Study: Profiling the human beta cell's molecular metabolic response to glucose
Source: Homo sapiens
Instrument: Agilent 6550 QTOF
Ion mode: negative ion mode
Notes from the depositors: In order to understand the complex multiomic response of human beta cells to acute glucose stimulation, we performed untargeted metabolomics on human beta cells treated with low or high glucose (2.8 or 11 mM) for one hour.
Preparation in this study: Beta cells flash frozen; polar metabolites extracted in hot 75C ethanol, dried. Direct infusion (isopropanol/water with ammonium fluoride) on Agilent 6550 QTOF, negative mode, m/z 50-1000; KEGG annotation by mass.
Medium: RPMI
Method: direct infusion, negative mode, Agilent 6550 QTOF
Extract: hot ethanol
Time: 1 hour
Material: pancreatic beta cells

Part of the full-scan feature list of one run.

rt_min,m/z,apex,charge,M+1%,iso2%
0.17,218.893,1.2e5,-,-,-
0.17,302.869,1.2e5,-,-,-
0.17,488.789,1.2e5,-,-,-
0.17,390.239,1.1e5,1,26,-
0.17,628.726,1.1e5,-,-,-
0.17,386.845,1.1e5,-,-,-
0.17,346.854,9.0e4,-,-,-
0.17,304.866,7.4e4,-,-,-
0.17,435.957,6.4e4,-,-,-
0.17,632.720,6.1e4,-,-,-
0.17,772.658,4.1e4,-,-,-
0.17,490.785,3.7e4,-,-,-
0.17,446.800,3.3e4,-,-,-
0.17,322.833,3.2e4,-,-,-
0.17,788.629,2.6e4,-,-,-
0.17,528.780,2.5e4,-,-,-
0.17,770.661,2.4e4,-,-,-
0.17,171.012,2.4e4,-,-,-
0.17,914.592,2.2e4,-,-,-
0.17,544.750,2.1e4,-,-,-
0.17,852.505,1.7e4,-,-,-
0.17,260.881,1.6e4,-,-,-
0.18,298.943,7.4e5,1,5,5
0.18,502.762,9.7e4,-,-,-
0.18,644.697,9.7e4,-,-,-
0.18,320.836,9.6e4,-,-,-
0.18,506.756,5.7e4,-,-,-
0.18,364.821,3.9e4,-,-,-
0.18,276.851,3.1e4,-,-,-
0.18,650.687,2.9e4,-,-,-
0.18,546.747,2.5e4,-,-,-
0.18,460.774,2.5e4,-,-,-
0.18,146.983,2.0e4,-,-,-
0.18,460.196,1.9e4,-,-,-
0.18,410.966,1.9e4,-,-,-
0.19,92.929,1.4e6,-,-,-
0.19,94.925,1.2e6,-,-,-
0.19,252.831,4.1e5,-,-,-
0.19,268.801,4.0e5,-,-,-
0.19,250.833,3.2e5,-,-,-
0.19,96.922,3.1e5,-,-,-
0.19,295.050,3.0e5,1,10,38
0.19,270.798,2.5e5,-,-,-
0.19,266.804,2.5e5,-,-,-
0.19,254.827,1.9e5,-,-,-
0.19,234.863,1.7e5,-,-,-
0.19,236.860,1.6e5,-,-,-
0.19,368.747,1.6e5,-,-,-
0.19,662.665,1.6e5,-,-,-
0.19,678.635,1.4e5,-,-,-
0.19,360.827,1.3e5,-,-,-
0.19,394.765,1.3e5,-,-,-
0.19,370.744,1.3e5,-,-,-
0.19,664.661,1.3e5,-,-,-
0.19,696.603,1.2e5,-,-,-
0.19,376.798,1.2e5,-,-,-
0.19,352.777,1.1e5,-,-,-
0.19,326.759,1.1e5,-,-,-
0.19,150.887,1.0e5,-,-,-
0.19,520.729,9.9e4,-,-,-
0.19,210.842,9.6e4,-,-,-
0.19,152.884,9.6e4,-,-,-
0.19,410.736,9.5e4,-,-,-
0.19,560.590,8.8e4,-,-,-
0.19,660.667,8.3e4,-,-,-
0.19,502.632,8.3e4,-,-,-
0.19,392.768,8.3e4,-,-,-
0.19,712.573,8.3e4,-,-,-
0.19,334.810,8.3e4,-,-,-
0.19,272.795,8.2e4,-,-,-
0.19,396.762,8.0e4,-,-,-
0.19,366.750,7.9e4,-,-,-
0.19,698.599,7.8e4,-,-,-
0.19,412.733,7.8e4,-,-,-
0.19,220.890,7.7e4,-,-,-
0.19,562.587,7.3e4,-,-,-
0.19,208.845,7.2e4,-,-,-
0.19,354.774,6.9e4,-,-,-
0.19,350.780,6.7e4,-,-,-
0.19,444.673,6.7e4,-,-,-
0.19,676.638,6.6e4,-,-,-
0.19,710.576,6.3e4,-,-,-
0.19,536.700,6.3e4,-,-,-
0.19,500.635,6.1e4,-,-,-
0.19,504.629,6.1e4,-,-,-
0.19,714.570,5.9e4,-,-,-
0.19,728.544,5.9e4,-,-,-
0.19,418.786,5.8e4,-,-,-
0.19,442.676,5.7e4,-,-,-
0.19,558.593,5.7e4,-,-,-
0.19,432.203,5.7e4,1,30,35
0.19,294.818,5.6e4,-,-,-
0.19,324.762,5.6e4,-,-,-
0.19,238.857,5.3e4,-,-,-
0.19,372.741,5.3e4,-,-,-
0.19,794.422,5.1e4,-,-,-
0.19,666.658,5.0e4,-,-,-
0.19,310.789,4.9e4,-,-,-
0.19,338.804,4.8e4,-,-,-
0.19,426.706,4.8e4,-,-,-
0.19,452.723,4.8e4,-,-,-
0.19,408.738,4.7e4,-,-,-
0.19,428.703,4.7e4,-,-,-
0.19,136.913,4.7e4,-,-,-
0.19,212.839,4.6e4,-,-,-
0.19,726.546,4.5e4,-,-,-
0.19,730.541,4.4e4,-,-,-
0.19,692.608,4.4e4,-,-,-
0.19,384.718,4.4e4,-,-,-
0.19,446.670,4.3e4,-,-,-
0.19,386.715,4.2e4,-,-,-
0.19,746.511,4.2e4,-,-,-
0.19,454.720,4.2e4,-,-,-
0.19,792.425,4.2e4,-,-,-
0.19,292.821,4.2e4,-,-,-
0.19,796.419,4.2e4,-,-,-
0.19,256.824,4.2e4,-,-,-
0.19,494.712,4.1e4,-,-,-
0.19,478.741,3.9e4,-,-,-
0.19,564.584,3.9e4,-,-,-
0.19,438.750,3.9e4,-,-,-
0.19,552.671,3.9e4,-,-,-
0.19,434.756,3.8e4,-,-,-
0.19,554.667,3.7e4,-,-,-
0.19,468.694,3.6e4,-,-,-
0.19,470.691,3.6e4,-,-,-
0.19,618.549,3.5e4,-,-,-
0.19,620.546,3.5e4,-,-,-
0.19,510.682,3.5e4,-,-,-
0.19,313.191,3.4e4,-,-,-
0.19,534.703,3.4e4,-,-,-
0.19,422.780,3.3e4,-,-,-
0.19,312.786,3.2e4,-,-,-
0.19,414.730,3.1e4,-,-,-
0.19,700.597,3.0e4,-,-,-
0.19,506.626,3.0e4,-,-,-
0.19,594.658,2.8e4,1,50,98
0.19,480.738,2.8e4,-,-,-
0.19,296.815,2.8e4,-,-,-
0.19,762.484,2.7e4,-,-,-
0.19,476.744,2.7e4,-,-,-
0.19,484.664,2.7e4,-,-,-
0.19,760.487,2.7e4,-,-,-
0.19,798.417,2.6e4,-,-,-
0.19,398.759,2.6e4,-,-,-
0.19,732.539,2.5e4,-,-,-
0.19,353.008,2.4e4,-,-,-
0.19,568.641,2.4e4,-,-,-
0.19,388.712,2.4e4,-,-,-
0.19,678.504,2.4e4,-,-,-
0.19,498.637,2.4e4,-,-,-
0.19,684.621,2.3e4,-,-,-
0.19,440.679,2.3e4,-,-,-
0.19,424.709,2.3e4,-,-,-
0.19,708.578,2.3e4,-,-,-
0.19,778.453,2.3e4,-,-,-
0.19,654.614,2.3e4,-,-,-
0.19,470.923,2.2e4,-,-,-
0.19,772.535,2.1e4,-,-,-
0.19,356.771,2.1e4,-,-,-
0.19,670.585,2.1e4,-,-,-
0.19,528.649,2.0e4,-,-,-
0.19,524.723,2.0e4,-,-,-
0.19,544.620,2.0e4,-,-,-
0.19,355.005,2.0e4,-,-,-
0.19,466.697,1.9e4,-,-,-
0.19,472.688,1.9e4,-,-,-
0.19,488.658,1.8e4,-,-,-
0.19,556.665,1.8e4,-,-,-
0.19,526.653,1.8e4,-,-,-
0.19,636.647,1.8e4,-,-,-
0.19,542.623,1.8e4,-,-,-
0.19,638.644,1.8e4,-,-,-
0.19,550.674,1.7e4,-,-,-
0.19,734.537,1.7e4,-,-,-
0.19,688.551,1.7e4,-,-,-
0.19,780.459,1.7e4,-,-,-
0.19,572.635,1.6e4,-,-,-
0.19,456.718,1.6e4,-,-,-
0.19,576.688,1.5e4,-,-,-
0.20,378.795,1.5e5,-,-,-
0.20,680.632,1.4e5,-,-,-
0.20,504.759,1.2e5,-,-,-
0.20,362.824,1.2e5,-,-,-
0.20,694.606,1.2e5,-,-,-
0.20,336.806,1.1e5,-,-,-
0.20,318.839,1.0e5,-,-,-
0.20,328.756,8.3e4,-,-,-
0.20,380.792,7.4e4,-,-,-
0.20,421.142,7.3e4,1,24,36
0.20,682.629,7.0e4,-,-,-
0.20,420.783,7.0e4,-,-,-
0.20,134.916,6.9e4,-,-,-
0.20,522.726,6.3e4,-,-,-
0.20,518.732,6.3e4,-,-,-
0.20,436.753,6.1e4,-,-,-
0.20,538.697,5.1e4,-,-,-
0.20,330.753,3.6e4,-,-,-
0.20,578.688,3.5e4,-,-,-
0.20,496.709,3.5e4,-,-,-
0.20,486.662,3.3e4,-,-,-
0.20,278.848,3.3e4,-,-,-
0.20,154.881,3.3e4,-,-,-
0.20,308.792,3.2e4,-,-,-
0.20,462.771,3.1e4,-,-,-
0.20,570.638,2.9e4,-,-,-
0.20,512.679,2.8e4,-,-,-
0.20,612.626,2.8e4,-,-,-
0.20,716.568,2.7e4,-,-,-
0.20,580.685,2.5e4,-,-,-
0.20,430.700,2.5e4,-,-,-
0.20,450.727,2.5e4,-,-,-
0.20,341.222,2.5e4,-,-,-
0.20,492.715,2.5e4,-,-,-
0.20,540.694,2.1e4,-,-,-
0.20,586.608,2.1e4,-,-,-
0.20,610.629,2.1e4,-,-,-
0.20,671.266,2.0e4,-,-,-
0.20,119.947,2.0e4,-,-,-
0.20,628.597,1.9e4,-,-,-
0.20,564.714,1.9e4,-,-,-
0.20,652.616,1.9e4,-,-,-
0.20,382.721,1.8e4,-,-,-
0.20,468.925,1.7e4,-,-,-
0.20,880.526,1.5e4,-,-,-
0.20,558.692,1.5e4,-,-,-
0.20,382.788,1.5e4,-,-,-
0.20,574.661,1.5e4,-,-,-
0.22,955.972,2.7e5,1,20,32
0.22,646.694,1.6e5,-,-,-
0.22,648.691,9.7e4,-,-,-
0.22,402.815,7.5e4,-,-,-
0.22,404.812,7.0e4,-,-,-
0.22,562.717,3.0e4,-,-,-
0.22,454.184,3.0e4,-,-,-
0.22,560.720,1.9e4,-,-,-
0.22,280.952,1.7e4,-,-,-
0.23,135.045,4.3e4,-,-,-
0.23,406.809,2.2e4,-,-,-
0.23,774.656,2.2e4,-,-,-
0.24,612.756,1.3e5,-,-,-
0.24,428.833,6.8e4,-,-,-
0.24,616.750,3.7e4,-,-,-
0.24,444.804,3.5e4,-,-,-
0.24,530.777,2.3e4,-,-,-
0.24,758.686,1.9e4,-,-,-
0.24,1024.587,1.5e4,-,-,-
0.25,122.970,1.4e6,-,-,-
0.25,134.895,2.9e5,-,-,-
0.25,370.875,1.9e5,-,-,-
0.25,202.922,1.8e5,-,-,-
0.25,123.969,1.8e5,-,-,-
0.25,124.966,1.2e5,-,-,-
0.25,136.892,9.7e4,1,12,-
0.25,372.871,6.0e4,-,-,-
0.25,414.859,4.3e4,-,-,-
0.25,430.830,4.2e4,-,-,-
0.25,135.895,3.3e4,-,-,-
0.25,571.164,3.3e4,1,32,-
0.25,732.796,2.6e4,-,-,-
0.25,191.020,2.5e4,-,-,-
0.25,297.221,2.5e4,-,-,-
0.25,690.808,2.3e4,-,-,-
0.25,498.836,2.1e4,-,-,-
0.25,866.681,2.0e4,-,-,-
0.25,848.714,2.0e4,-,-,-
0.25,638.773,1.8e4,-,-,-
0.25,556.795,1.7e4,-,-,-
0.25,197.978,1.7e4,-,-,-
0.25,606.832,1.6e4,-,-,-
0.25,780.708,1.6e4,-,-,-
0.25,540.824,1.5e4,-,-,-
0.25,132.900,1.5e4,-,-,-
0.25,600.779,1.5e4,-,-,-
0.25,782.706,1.5e4,-,-,-
0.26,237.092,1.3e6,-,-,-
0.26,255.233,5.8e5,1,19,2
0.26,312.916,5.7e5,-,-,-
0.26,228.940,4.5e5,-,-,-
0.26,270.928,3.8e5,-,-,-
0.26,438.880,3.2e5,-,-,-
0.26,354.904,3.1e5,-,-,-
0.26,396.892,2.5e5,-,-,-
0.26,102.975,2.2e5,-,-,-
0.26,564.844,1.4e5,-,-,-
0.26,480.868,1.1e5,-,-,-
0.26,522.856,6.7e4,-,-,-
0.26,195.981,4.3e4,-,-,-
0.26,89.024,4.2e4,-,-,-
0.26,664.791,1.8e4,-,-,-
0.26,648.820,1.7e4,-,-,-
0.26,328.058,1.5e4,-,-,-
0.28,374.249,1.5e6,-,-,-
0.28,375.248,1.1e6,-,-,-
0.28,186.952,9.0e5,-,-,-
0.28,437.240,1.5e5,1,29,-
0.28,61.988,1.5e5,-,-,-
0.28,60.987,1.3e5,-,-,-
0.28,405.171,1.2e5,1,26,6
0.28,438.214,7.2e4,1,24,-
0.28,144.963,4.7e4,-,-,-
0.28,418.208,1.9e4,-,-,-
0.29,824.595,2.9e4,1,51,41
0.29,788.475,2.2e4,-,-,-
0.29,321.067,2.1e4,-,-,-
0.29,363.055,2.0e4,-,-,-
0.29,377.252,1.9e4,-,-,-
0.29,848.589,1.9e4,1,48,-
0.29,405.043,1.9e4,-,-,-
0.29,431.939,1.8e4,-,-,-
0.29,199.170,1.8e4,-,-,-
0.29,840.568,1.6e4,-,-,-
0.29,447.031,1.5e4,-,-,-
0.30,85.007,3.8e4,-,-,-
0.30,414.256,2.8e4,1,26,-
0.30,347.963,2.5e4,-,-,-
0.30,799.584,2.3e4,-,-,-
0.30,741.569,1.9e4,1,55,-
0.30,772.565,1.8e4,1,45,-
0.30,222.922,1.5e4,-,-,-
0.31,112.985,2.2e4,-,-,-
0.31,110.975,2.0e4,-,-,-
0.31,227.201,1.8e4,-,-,-
0.31,488.236,1.6e4,-,-,-
0.32,115.920,3.2e5,-,-,-
0.32,116.928,2.7e5,-,-,-
0.32,100.933,1.5e5,-,-,-
0.32,94.980,3.3e4,-,-,-
0.32,296.989,1.9e4,-,-,-
0.32,131.929,1.6e4,-,-,-
0.34,79.957,1.5e5,-,-,-
0.34,513.273,8.7e4,1,32,8
0.34,534.226,2.9e4,-,-,-
0.34,80.980,2.3e4,-,-,-
0.34,93.034,2.2e4,-,-,-
0.34,97.931,1.9e4,-,-,-
0.35,99.925,3.2e5,-,-,-
0.35,158.975,1.4e5,1,16,-
0.35,113.926,2.0e4,-,-,-
0.35,101.933,1.8e4,-,-,-
0.35,279.232,1.8e4,-,-,-
0.36,132.923,7.2e4,-,-,-
0.36,117.928,2.9e4,-,-,-
0.36,292.202,2.2e4,-,-,-
0.36,130.992,1.7e4,-,-,-
0.37,138.023,1.0e6,1,9,6
0.37,118.924,6.9e5,-,-,-
0.37,114.933,1.6e4,-,-,-
0.38,119.924,8.8e4,-,-,-
0.38,120.922,2.3e4,-,-,-
0.38,100.951,2.2e4,-,-,-
0.40,180.989,1.8e4,-,-,-
0.41,581.957,2.9e4,-,-,-
0.41,87.003,1.7e4,-,-,-
0.42,98.955,3.2e5,-,-,-
0.42,140.960,1.6e4,-,-,-
0.43,78.965,7.0e4,-,-,-
0.43,693.970,1.5e4,-,-,-
0.44,180.011,2.8e4,-,-,-
0.46,940.000,4.1e5,-,-,-
0.46,357.930,4.2e4,-,-,-
0.48,99.971,3.1e4,-,-,-
0.48,151.995,1.5e4,-,-,-
0.48,137.028,1.5e4,-,-,-
0.49,96.976,2.4e5,-,-,-
0.49,281.248,1.4e5,1,20,-
0.49,306.218,1.9e4,-,-,-
0.49,229.922,1.8e4,-,-,-
0.50,245.917,2.7e4,-,-,-
0.50,469.943,2.5e4,1,11,-
0.50,278.187,2.4e4,-,-,-
0.52,98.971,5.2e5,-,-,-
0.52,100.967,2.1e5,-,-,-
0.52,941.002,7.8e4,1,15,-
0.52,715.972,3.4e4,1,17,-
0.52,93.017,3.3e4,1,8,-
0.52,152.992,2.8e4,-,-,-
0.53,168.972,2.9e4,-,-,-
0.54,96.959,2.4e5,-,-,-
0.54,139.007,6.3e4,-,-,-
0.55,438.880,5.3e5,-,-,-
0.55,354.904,4.5e5,-,-,-
0.55,238.094,4.2e5,-,-,-
0.55,396.892,3.9e5,-,-,-
0.55,564.844,3.3e5,-,-,-
0.55,374.342,3.1e5,-,-,-
0.55,612.342,2.5e5,1,35,-
0.55,785.473,2.4e5,1,47,39
0.55,376.250,2.3e5,1,10,-
0.55,480.868,1.9e5,-,-,-
0.55,237.170,1.9e5,-,-,-
0.55,239.088,1.9e5,1,10,-
0.55,722.512,1.2e5,1,46,-
0.55,522.856,1.2e5,-,-,-
0.55,174.041,1.2e5,-,-,-
0.55,798.581,1.2e5,1,43,-
0.55,766.537,1.1e5,1,50,51
0.55,242.079,1.0e5,-,-,-
0.55,572.480,9.8e4,1,38,34
0.55,750.541,9.8e4,1,43,-
